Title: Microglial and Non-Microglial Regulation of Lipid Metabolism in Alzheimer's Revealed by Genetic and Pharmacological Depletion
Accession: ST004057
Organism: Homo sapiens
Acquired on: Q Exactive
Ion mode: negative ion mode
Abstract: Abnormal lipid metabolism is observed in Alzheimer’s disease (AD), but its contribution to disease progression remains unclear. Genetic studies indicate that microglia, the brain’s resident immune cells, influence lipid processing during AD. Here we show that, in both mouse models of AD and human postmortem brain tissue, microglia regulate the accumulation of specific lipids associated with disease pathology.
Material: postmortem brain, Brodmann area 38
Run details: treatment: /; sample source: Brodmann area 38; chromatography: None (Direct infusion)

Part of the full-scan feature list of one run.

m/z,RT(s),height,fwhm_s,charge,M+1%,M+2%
955.556,36,6.9e4,12,-,-,-
577.250,36,5.5e4,10,-,-,-
893.530,36,5.2e4,9,-,-,-
618.875,36,5.1e4,12,-,-,-
558.061,36,5.0e4,8,-,-,-
781.513,36,4.6e4,13,-,-,-
810.522,37,1.3e6,16,-,-,-
708.431,37,1.1e6,76,-,-,-
904.610,37,6.8e5,16,-,-,-
840.566,37,4.2e5,9,-,-,-
600.507,37,3.7e5,16,-,-,-
825.541,37,3.5e5,16,-,-,-
564.274,37,2.6e5,6,-,-,-
736.981,37,2.3e5,6,-,-,-
761.509,37,2.0e5,7,1,25,-
785.546,37,2.0e5,17,-,-,-
598.491,37,1.8e5,16,-,-,-
759.530,37,1.5e5,7,1,21,-
700.522,37,1.2e5,16,-,-,-
602.504,37,1.2e5,12,-,-,-
659.544,37,1.2e5,17,-,-,-
594.374,37,1.2e5,5,-,-,-
995.550,37,1.0e5,7,-,-,-
628.365,37,1.0e5,6,-,-,-
586.492,37,1.0e5,6,-,-,-
628.538,37,9.3e4,16,1,55,-
770.525,37,9.2e4,8,1,53,-
869.545,37,8.3e4,4,1,62,-
710.463,37,6.9e4,5,-,-,-
678.398,37,6.8e4,7,-,-,-
592.860,37,6.7e4,3,-,-,-
934.656,37,6.6e4,10,1,36,-
918.653,37,6.5e4,5,-,-,-
907.526,37,6.4e4,6,-,-,-
728.506,37,6.2e4,14,-,-,-
831.530,37,5.6e4,6,-,-,-
822.555,37,5.5e4,10,-,-,-
840.524,37,5.5e4,6,-,-,-
581.428,37,5.5e4,6,-,-,-
734.465,37,5.3e4,3,-,-,-
608.280,37,4.9e4,38,-,-,-
782.528,37,4.9e4,16,-,-,-
643.549,37,4.6e4,23,-,-,-
788.574,37,4.6e4,3,-,-,-
795.512,37,9.5e4,17,1,50,-
879.599,37,5.7e4,9,-,-,-
845.639,37,5.3e4,7,-,-,-
591.397,38,5.2e5,61,-,-,-
836.570,38,3.4e5,16,-,-,-
850.551,38,2.4e5,16,-,-,-
807.495,38,1.2e5,12,-,-,-
780.524,38,9.0e4,3,-,-,-
844.555,38,8.7e4,16,-,-,-
843.587,38,8.1e4,6,1,53,-
758.491,38,7.9e4,6,-,-,-
576.442,38,7.8e4,6,-,-,-
874.600,38,7.7e4,5,1,58,-
787.561,38,7.2e4,10,-,-,-
678.459,38,7.0e4,7,-,-,-
982.835,38,5.6e4,21,-,-,-
834.480,38,5.5e4,4,-,-,-
564.530,38,5.3e4,4,-,-,-
585.483,38,5.3e4,9,-,-,-
567.530,38,5.2e4,8,-,-,-
559.468,38,4.8e4,27,-,-,-
813.576,38,4.8e4,6,-,-,-
580.267,38,5.2e4,16,-,-,-
722.464,38,5.1e4,17,-,-,-
913.573,39,2.1e5,16,-,-,-
818.525,39,9.3e4,14,-,-,-
822.573,39,7.9e4,16,-,-,-
607.883,39,5.5e4,12,-,-,-
889.571,43,6.7e4,6,1,28,-
603.507,43,5.9e4,4,-,-,-
781.527,43,5.1e4,7,-,-,-
785.510,43,4.8e4,13,-,-,-
842.540,43,4.8e4,10,-,-,-
847.637,43,4.7e4,38,-,-,-
747.473,46,8.1e4,6,-,-,-
863.557,47,4.0e5,44,-,-,-
722.446,47,1.2e5,6,-,-,-
786.560,47,1.1e5,23,1,60,-
816.525,47,1.0e5,59,-,-,-
847.524,47,6.9e4,4,-,-,-
620.915,47,6.7e4,3,-,-,-
929.541,47,6.2e4,6,-,-,-
665.434,47,5.8e4,51,-,-,-
766.563,47,5.2e4,10,-,-,-
930.626,47,5.0e4,5,-,-,-
762.515,47,4.9e4,7,-,-,-
796.537,47,1.7e5,77,-,-,-
859.519,47,1.3e5,38,-,-,-
878.596,47,1.1e5,6,-,-,-
914.631,47,1.0e5,6,-,-,-
912.560,47,8.7e4,5,-,-,-
805.514,47,6.7e4,6,-,-,-
734.465,47,5.7e4,8,-,-,-
678.459,47,5.2e4,8,-,-,-
810.558,48,5.5e4,5,-,-,-
724.443,50,5.1e4,5,-,-,-
840.565,51,3.9e5,16,-,-,-
820.505,51,1.6e5,61,-,-,-
762.499,51,1.0e5,21,-,-,-
728.506,51,6.4e4,9,-,-,-
696.473,51,5.7e4,9,-,-,-
644.834,51,5.5e4,23,-,-,-
788.498,51,5.2e4,8,-,-,-
901.619,51,4.8e4,21,-,-,-
758.527,53,2.7e5,16,-,-,-
797.526,53,1.6e5,37,-,-,-
774.522,53,1.3e5,9,-,-,-
606.875,53,9.1e4,8,-,-,-
714.492,53,8.8e4,6,-,-,-
826.548,53,6.5e4,15,-,-,-
617.867,53,6.1e4,2,-,-,-
820.557,53,6.0e4,11,-,-,-
865.495,53,5.8e4,6,-,-,-
678.459,53,5.5e4,6,-,-,-
872.530,53,5.3e4,3,-,-,-
788.574,53,4.8e4,4,-,-,-
810.555,54,8.4e4,13,-,-,-
618.875,54,4.7e4,13,-,-,-
594.875,55,6.9e4,9,-,-,-
908.633,56,1.0e5,9,-,-,-
559.054,56,7.9e4,6,-,-,-
796.507,56,6.4e4,6,-,-,-
581.366,56,6.2e4,4,-,-,-
723.490,56,5.1e4,25,-,-,-
645.336,56,5.0e4,5,-,-,-
890.630,57,3.8e5,37,-,-,-
833.546,57,2.4e5,37,-,-,-
910.545,57,1.9e5,51,-,-,-
556.312,57,9.7e4,25,-,-,-
826.554,57,6.8e4,5,-,-,-
775.525,57,6.7e4,21,-,-,-
996.554,57,6.7e4,14,-,-,-
892.525,57,6.5e4,13,-,-,-
780.524,57,6.3e4,6,-,-,-
838.585,57,6.3e4,21,-,-,-
846.542,57,6.0e4,6,-,-,-
702.510,57,5.6e4,14,-,-,-
862.602,58,4.8e4,14,-,-,-
836.534,59,5.2e6,15,-,-,-
887.547,59,1.5e6,44,-,-,-
840.565,59,5.2e5,4,-,-,-
748.479,59,1.7e5,8,-,-,-
762.499,59,1.2e5,9,-,-,-
678.459,59,5.7e4,5,-,-,-
788.575,59,5.6e4,6,-,-,-
710.966,59,5.1e4,16,-,-,-
885.587,59,4.6e4,5,-,-,-
889.619,60,9.7e5,38,-,-,-
779.511,60,8.8e5,44,-,-,-
902.631,60,5.8e5,37,-,-,-
815.557,60,3.8e5,44,-,-,-
907.629,60,3.7e5,21,-,-,-
695.471,60,2.8e5,61,-,-,-
932.641,60,2.6e5,28,-,-,-
864.563,60,2.2e5,38,-,-,-
725.989,60,2.1e5,5,-,-,-
800.537,60,2.1e5,37,-,-,-
723.974,60,1.5e5,17,-,-,-
915.489,60,1.4e5,15,-,-,-
740.004,60,1.1e5,4,-,-,-
821.526,60,8.2e4,8,-,-,-
769.528,60,8.1e4,7,-,-,-
818.575,60,7.9e4,19,-,-,-
581.868,60,6.4e4,6,-,-,-
711.974,60,6.1e4,14,-,-,-
581.509,60,5.9e4,3,-,-,-
819.511,60,5.5e4,3,-,-,-
699.472,60,5.3e4,8,-,-,-
880.506,60,5.0e4,14,-,-,-
905.510,60,5.0e4,9,-,-,-
810.559,61,7.6e4,6,-,-,-
721.496,61,6.1e4,9,-,-,-
826.544,62,4.9e4,8,-,-,-
580.358,65,5.3e4,18,-,-,-
840.566,70,3.3e5,19,-,-,-
678.458,70,5.3e4,10,-,-,-
817.528,70,5.9e4,11,-,-,-
714.996,72,4.7e4,16,-,-,-
644.834,72,5.3e4,8,-,-,-
791.548,73,1.5e5,23,-,-,-
762.499,73,1.2e5,13,-,-,-
921.645,73,1.1e5,13,1,33,-
766.509,73,7.8e4,9,-,-,-
826.547,73,7.1e4,16,-,-,-
678.398,73,6.6e4,15,-,-,-
870.615,73,5.4e4,5,-,-,-
822.555,73,5.4e4,8,-,-,-
788.575,73,5.0e4,12,-,-,-
855.495,73,4.8e4,18,-,-,-
861.633,73,4.6e4,6,-,-,-
817.572,74,3.0e5,44,-,-,-
701.506,74,1.2e5,21,-,-,-
710.966,74,4.7e4,6,-,-,-
904.646,76,1.3e5,11,-,-,-
728.005,76,1.1e5,11,-,-,-
810.558,76,9.0e4,9,-,-,-
